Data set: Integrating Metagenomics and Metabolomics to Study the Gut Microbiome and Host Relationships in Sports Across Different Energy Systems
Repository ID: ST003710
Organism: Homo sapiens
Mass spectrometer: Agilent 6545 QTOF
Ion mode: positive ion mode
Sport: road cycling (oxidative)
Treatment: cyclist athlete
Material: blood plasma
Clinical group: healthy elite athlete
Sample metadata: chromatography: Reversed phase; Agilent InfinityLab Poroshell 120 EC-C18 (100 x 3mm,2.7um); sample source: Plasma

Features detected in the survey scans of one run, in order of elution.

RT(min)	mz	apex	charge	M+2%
14.20	225.043	4.6e3	-	-
14.20	425.364	4.3e3	-	-
14.20	658.511	4.2e3	1	-
14.20	445.120	3.7e3	-	-
14.20	355.069	3.5e3	-	-
14.20	149.045	2.8e3	-	-
14.20	372.102	2.8e3	-	-
14.20	575.394	2.4e3	-	-
14.20	433.331	2.1e3	-	-
14.20	163.148	1.3e3	-	-
14.21	501.394	8.5e3	1	-
14.21	374.304	7.1e3	1	-
14.21	541.386	5.5e3	-	-
14.21	352.339	3.9e3	-	-
14.21	223.170	2.8e3	-	-
14.21	207.033	2.5e3	-	-
14.21	123.117	2.4e3	-	-
14.21	98.972	1.8e3	-	-
14.21	103.055	1.6e3	-	-
14.21	512.416	1.5e3	-	-
14.21	765.566	1.3e3	-	-
14.21	349.296	1.3e3	-	-
14.21	828.682	1.2e3	-	-
14.23	614.484	4.9e3	1	-
14.23	519.405	2.9e3	-	-
14.23	277.217	2.7e3	-	-
14.23	473.325	2.1e3	-	-
14.23	718.581	1.8e3	-	-
14.23	556.442	1.6e3	-	-
14.25	205.123	3.6e3	-	-
14.25	798.598	2.8e3	-	-
14.25	383.204	1.7e3	-	-
14.25	87.936	1.7e3	-	-
14.25	235.206	1.6e3	-	-
14.25	141.113	1.4e3	-	-
14.25	865.488	1.4e3	-	-
14.26	400.249	5.5e3	-	-
14.26	557.381	4.2e3	1	-
14.26	314.270	3.7e3	-	-
14.26	530.368	2.2e3	-	-
14.26	177.112	2.0e3	-	-
14.26	485.384	1.9e3	-	-
14.26	771.644	1.7e3	-	-
14.26	549.412	1.7e3	-	-
14.26	621.499	1.7e3	-	-
14.26	405.337	1.5e3	-	-
14.26	887.565	1.4e3	-	-
14.26	415.357	1.4e3	-	-
14.26	764.595	1.3e3	-	-
14.28	263.237	4.8e3	-	-
14.28	570.458	4.4e3	1	-
14.28	848.593	3.0e3	-	-
14.28	118.967	1.8e3	-	-
14.28	132.102	1.8e3	-	-
14.28	423.348	1.7e3	-	-
14.28	102.091	1.7e3	-	-
14.28	543.365	1.3e3	-	-
14.28	852.551	1.2e3	-	-
14.30	403.358	6.6e3	1	-
14.30	387.312	4.3e3	-	-
14.30	479.372	4.3e3	-	-
14.30	282.251	2.0e3	-	-
14.30	421.368	1.9e3	-	-
14.30	59.931	1.7e3	-	-
14.30	245.227	1.6e3	-	-
14.30	740.558	1.6e3	-	-
14.30	580.503	1.5e3	-	-
14.30	291.232	1.4e3	-	-
14.31	326.306	7.3e3	-	-
14.31	313.274	2.5e3	-	-
14.31	905.518	1.8e3	-	-
14.31	74.938	1.6e3	-	-
14.33	526.432	5.7e3	1	-
14.33	515.372	3.1e3	-	-
14.33	391.358	1.6e3	-	-
14.35	884.498	3.2e3	-	-
14.35	428.336	3.0e3	-	-
14.35	450.320	2.7e3	-	-
14.35	486.342	2.1e3	-	-
14.35	550.410	1.8e3	-	-
14.35	907.506	1.3e3	-	-
14.36	475.340	6.3e3	1	-
14.36	555.367	5.2e3	1	-
14.36	77.941	4.7e3	-	-
14.36	335.295	4.3e3	-	-
14.36	482.406	4.0e3	1	-
14.36	562.424	3.8e3	1	-
14.36	568.429	3.6e3	1	-
14.36	453.356	2.2e3	-	-
14.36	417.337	2.0e3	-	-
14.36	678.505	1.6e3	-	-
14.38	435.348	5.0e3	1	-
14.38	547.520	4.9e3	-	-
14.38	766.534	4.7e3	-	-
14.38	821.615	2.4e3	-	-
14.38	728.588	2.3e3	-	-
14.38	597.508	1.9e3	-	-
14.38	889.529	1.8e3	-	-
14.38	114.092	1.5e3	-	-
14.38	407.336	1.4e3	-	-
